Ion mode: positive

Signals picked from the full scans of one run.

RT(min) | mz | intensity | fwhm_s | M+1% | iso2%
6.95 | 1010.453 | 6.8e4 | 9 | 85 | -
6.95 | 1011.204 | 4.6e4 | 9 | - | -
6.95 | 125.986 | 3.9e4 | 46 | - | -
6.95 | 1024.709 | 3.7e4 | 9 | 103 | -
6.97 | 1134.000 | 1.3e5 | 17 | - | -
6.97 | 806.333 | 1.2e5 | 13 | - | -
6.97 | 855.329 | 7.3e4 | 13 | 40 | 13
6.97 | 1024.959 | 4.4e4 | 8 | 20 | -
6.97 | 808.564 | 3.3e4 | 11 | 29 | -
6.97 | 837.319 | 3.1e4 | 13 | 55 | -
6.97 | 809.165 | 2.6e4 | 8 | - | -
6.99 | 1133.750 | 1.2e5 | 19 | - | -
6.99 | 893.285 | 7.5e4 | 10 | 39 | 12
6.99 | 100.075 | 4.3e4 | 47 | - | -
6.99 | 808.764 | 3.9e4 | 9 | - | -
6.99 | 808.965 | 3.9e4 | 9 | - | -
6.99 | 431.147 | 2.6e4 | 6 | 41 | -
6.99 | 560.307 | 2.6e4 | 10 | 26 | -
7.01 | 525.270 | 1.4e5 | 9 | 21 | -
7.01 | 122.096 | 1.2e5 | 49 | - | -
7.01 | 787.307 | 1.1e5 | 6 | 43 | 10
7.01 | 538.219 | 9.9e4 | 9 | 25 | -
7.01 | 877.310 | 4.7e4 | 10 | 42 | -
7.01 | 643.276 | 4.3e4 | 9 | 34 | -
7.01 | 809.289 | 3.0e4 | 8 | 46 | -
7.02 | 102.034 | 2.2e5 | 20 | - | -
7.02 | 825.263 | 7.7e4 | 8 | 38 | 8
7.02 | 158.961 | 2.7e4 | 33 | - | -
7.08 | 465.453 | 2.9e5 | 8 | 26 | -
7.08 | 275.201 | 2.0e5 | 7 | 12 | -
7.08 | 139.018 | 1.8e5 | 20 | - | -
7.08 | 523.254 | 9.4e4 | 7 | - | -
7.08 | 233.230 | 8.6e4 | 7 | - | -
7.08 | 235.169 | 4.3e4 | 14 | - | -
7.08 | 293.211 | 3.4e4 | 5 | - | -
7.12 | 1134.251 | 9.8e4 | 19 | - | -
7.12 | 1133.499 | 9.3e4 | 19 | 71 | -
7.12 | 580.224 | 7.6e4 | 3 | - | -
7.12 | 1133.249 | 5.5e4 | 12 | - | -
7.12 | 531.257 | 3.8e4 | 5 | - | -
7.12 | 564.250 | 3.5e4 | 4 | - | -
7.15 | 1458.370 | 1.1e5 | 7 | - | -
7.15 | 1098.480 | 1.0e5 | 13 | - | -
7.15 | 879.583 | 8.7e4 | 12 | - | -
7.15 | 885.574 | 8.3e4 | 13 | - | -
7.15 | 1092.675 | 8.1e4 | 9 | 206 | -
7.15 | 1074.476 | 7.1e4 | 9 | - | -
7.15 | 1097.485 | 6.7e4 | 13 | - | -
7.15 | 1082.983 | 4.7e4 | 15 | 106 | -
7.17 | 1099.475 | 2.3e5 | 10 | 21 | 35
7.17 | 161.851 | 2.2e5 | 10 | - | -
7.17 | 162.073 | 1.5e5 | 9 | - | -
7.17 | 1469.296 | 1.3e5 | 12 | 222 | -
7.17 | 1093.694 | 1.3e5 | 16 | 121 | -
7.17 | 1078.971 | 1.0e5 | 9 | 71 | -
7.17 | 1100.981 | 1.0e5 | 11 | 82 | -
7.17 | 879.783 | 9.9e4 | 14 | - | -
7.17 | 885.775 | 9.4e4 | 9 | - | -
7.17 | 874.390 | 8.5e4 | 9 | - | -
7.17 | 133.114 | 8.0e4 | 6 | - | -
7.17 | 133.134 | 7.8e4 | 4 | - | -
7.17 | 1455.877 | 7.8e4 | 6 | 157 | -
7.17 | 133.133 | 6.8e4 | 4 | - | -
7.17 | 881.979 | 6.8e4 | 14 | - | -
7.17 | 1104.981 | 6.7e4 | 13 | 128 | -
7.17 | 1477.289 | 6.5e4 | 4 | - | -
7.17 | 1458.233 | 6.0e4 | 9 | 229 | -
7.17 | 1458.563 | 5.1e4 | 9 | 141 | -
7.17 | 1468.643 | 4.7e4 | 11 | - | -
7.17 | 1467.307 | 4.6e4 | 9 | 118 | -
7.17 | 1474.278 | 4.1e4 | 9 | 165 | -
7.17 | 1085.231 | 3.8e4 | 10 | - | -
7.19 | 1102.471 | 2.7e5 | 12 | 119 | -
7.19 | 874.992 | 2.6e5 | 9 | - | -
7.19 | 1089.483 | 2.2e5 | 10 | - | -
7.19 | 874.591 | 2.0e5 | 7 | 51 | -
7.19 | 1106.463 | 1.9e5 | 10 | - | -
7.19 | 1458.038 | 1.8e5 | 6 | 47 | -
7.19 | 875.192 | 1.8e5 | 9 | - | -
7.19 | 882.179 | 1.8e5 | 12 | 36 | -
7.19 | 1093.669 | 1.7e5 | 8 | 80 | -
7.19 | 1457.250 | 1.4e5 | 8 | 127 | -
7.19 | 1458.701 | 1.3e5 | 4 | - | -
7.19 | 1463.974 | 1.3e5 | 9 | 180 | -
7.19 | 875.392 | 1.3e5 | 10 | - | -
7.19 | 1092.525 | 1.2e5 | 6 | - | -
7.19 | 1457.039 | 1.2e5 | 7 | 101 | -
7.19 | 1085.736 | 1.2e5 | 7 | 89 | -
7.19 | 133.116 | 1.1e5 | 6 | - | -
7.19 | 1093.610 | 1.1e5 | 7 | 139 | -
7.19 | 133.106 | 1.1e5 | 6 | - | -
7.19 | 133.104 | 1.1e5 | 6 | - | -
7.19 | 1456.112 | 1.1e5 | 6 | 54 | 110
7.19 | 1455.779 | 1.1e5 | 6 | 61 | 82
7.19 | 133.126 | 1.1e5 | 5 | - | -
7.19 | 1089.984 | 1.1e5 | 10 | - | -
7.19 | 882.981 | 1.1e5 | 9 | - | -
7.19 | 133.094 | 1.1e5 | 6 | - | -
7.19 | 850.325 | 1.1e5 | 4 | 106 | -
7.19 | 133.085 | 1.0e5 | 6 | - | -
7.19 | 133.115 | 9.9e4 | 6 | - | -
7.19 | 1088.736 | 9.9e4 | 11 | - | -
7.19 | 133.125 | 9.8e4 | 6 | - | -
7.19 | 133.074 | 9.8e4 | 6 | - | -
7.19 | 1082.233 | 9.7e4 | 14 | 69 | -
7.19 | 133.135 | 9.7e4 | 5 | - | -
7.19 | 133.083 | 9.7e4 | 6 | - | -
7.19 | 850.644 | 9.5e4 | 6 | 98 | -
7.19 | 133.103 | 9.5e4 | 6 | - | -
7.19 | 133.096 | 9.4e4 | 5 | - | -
7.19 | 1456.446 | 9.4e4 | 6 | 62 | -
7.19 | 850.154 | 9.3e4 | 4 | 123 | -
7.19 | 1092.335 | 9.1e4 | 6 | 131 | -
7.19 | 133.086 | 8.9e4 | 5 | - | -
7.19 | 1102.219 | 8.8e4 | 14 | - | -
7.19 | 1088.486 | 8.8e4 | 10 | 105 | -
7.19 | 133.146 | 8.8e4 | 6 | - | -
7.19 | 133.075 | 8.8e4 | 6 | - | -
7.19 | 1092.050 | 8.7e4 | 6 | 144 | -
7.19 | 133.147 | 8.6e4 | 6 | - | -
7.19 | 273.311 | 8.5e4 | 10 | - | -
7.19 | 850.710 | 8.5e4 | 6 | - | -
7.19 | 133.063 | 8.4e4 | 6 | - | -
7.19 | 133.073 | 8.4e4 | 6 | - | -
7.19 | 133.092 | 8.3e4 | 6 | - | -
7.19 | 850.473 | 8.3e4 | 4 | 111 | -
7.19 | 133.065 | 8.2e4 | 6 | - | -
7.19 | 133.124 | 8.2e4 | 6 | - | -
7.19 | 1091.747 | 8.1e4 | 6 | 198 | -
7.19 | 273.373 | 8.0e4 | 10 | - | -
7.19 | 146.469 | 7.8e4 | 5 | - | -
7.19 | 1092.083 | 7.7e4 | 6 | 136 | -
7.19 | 879.983 | 7.7e4 | 12 | - | -
7.19 | 1092.456 | 7.7e4 | 6 | - | -
7.19 | 1103.807 | 7.7e4 | 10 | 68 | -
7.19 | 146.467 | 7.7e4 | 6 | - | -
7.19 | 273.249 | 7.6e4 | 10 | - | -
7.19 | 1094.769 | 7.6e4 | 4 | - | -
7.19 | 146.479 | 7.6e4 | 5 | - | -
7.19 | 146.456 | 7.5e4 | 5 | - | -
7.19 | 1078.721 | 7.4e4 | 9 | 123 | -
7.19 | 1091.802 | 7.3e4 | 6 | 150 | -
7.19 | 146.455 | 7.3e4 | 6 | - | -
7.19 | 146.444 | 7.2e4 | 6 | - | -
7.19 | 1082.820 | 7.1e4 | 12 | 69 | -
7.19 | 133.053 | 7.1e4 | 5 | - | -
7.19 | 146.481 | 7.1e4 | 5 | - | -
7.19 | 1455.066 | 6.9e4 | 6 | 132 | -
7.19 | 849.687 | 6.8e4 | 4 | 133 | -
7.19 | 1455.500 | 6.8e4 | 6 | 157 | -
7.19 | 1455.025 | 6.8e4 | 6 | - | -
7.19 | 133.155 | 6.7e4 | 6 | - | -
7.19 | 146.478 | 6.6e4 | 4 | - | -
7.19 | 1092.205 | 6.5e4 | 4 | 213 | -
7.19 | 273.435 | 6.5e4 | 9 | - | -
7.19 | 146.442 | 6.4e4 | 5 | - | -
7.19 | 849.664 | 6.4e4 | 4 | 150 | -
7.19 | 1064.478 | 6.4e4 | 8 | - | -
7.19 | 146.466 | 6.2e4 | 4 | - | -
7.19 | 146.502 | 6.2e4 | 6 | - | -
7.19 | 849.708 | 6.2e4 | 4 | - | -
7.19 | 146.432 | 6.1e4 | 5 | - | -
7.19 | 1091.501 | 6.1e4 | 6 | 195 | -
7.19 | 133.166 | 6.0e4 | 4 | - | -
7.19 | 1103.555 | 5.9e4 | 10 | 116 | -
7.19 | 850.790 | 5.8e4 | 5 | - | -
7.19 | 133.165 | 5.6e4 | 4 | - | -
7.19 | 146.489 | 5.6e4 | 4 | - | -
7.19 | 1472.974 | 5.5e4 | 9 | 146 | -
7.19 | 146.453 | 5.5e4 | 4 | - | -
7.19 | 1082.575 | 5.5e4 | 12 | 122 | -
7.19 | 1454.692 | 5.5e4 | 4 | - | -
7.19 | 879.182 | 5.4e4 | 12 | - | -
7.19 | 1104.729 | 5.4e4 | 12 | 147 | -
7.19 | 1427.299 | 5.3e4 | 9 | - | -
7.19 | 133.052 | 5.3e4 | 4 | - | -
7.19 | 849.516 | 5.2e4 | 4 | 160 | -
7.19 | 1467.977 | 5.2e4 | 11 | - | -
7.19 | 273.498 | 5.1e4 | 9 | - | -
7.19 | 1092.427 | 5.0e4 | 5 | - | -
7.19 | 146.431 | 5.0e4 | 4 | - | -
7.19 | 849.495 | 4.7e4 | 4 | 177 | -
7.19 | 364.331 | 4.3e4 | 10 | - | -
7.19 | 1452.309 | 4.3e4 | 9 | - | -
7.19 | 1063.727 | 4.2e4 | 15 | 107 | -
7.19 | 364.414 | 4.2e4 | 9 | - | -
7.19 | 273.187 | 4.1e4 | 9 | - | -
7.21 | 874.791 | 2.5e5 | 9 | - | -
7.21 | 882.580 | 2.5e5 | 10 | - | -
7.21 | 882.380 | 2.3e5 | 12 | - | -
7.21 | 1099.726 | 1.6e5 | 18 | 72 | 55
7.21 | 1098.728 | 1.3e5 | 15 | - | -
7.21 | 882.781 | 1.1e5 | 13 | - | -
7.21 | 1106.213 | 1.1e5 | 13 | 204 | -
7.21 | 1069.973 | 9.7e4 | 8 | 152 | -
7.21 | 1070.224 | 8.8e4 | 8 | 147 | -
7.21 | 879.383 | 8.6e4 | 9 | - | -
7.21 | 1096.982 | 7.7e4 | 13 | - | -
7.21 | 1074.727 | 6.5e4 | 12 | - | -
7.21 | 1085.481 | 5.9e4 | 9 | 156 | -
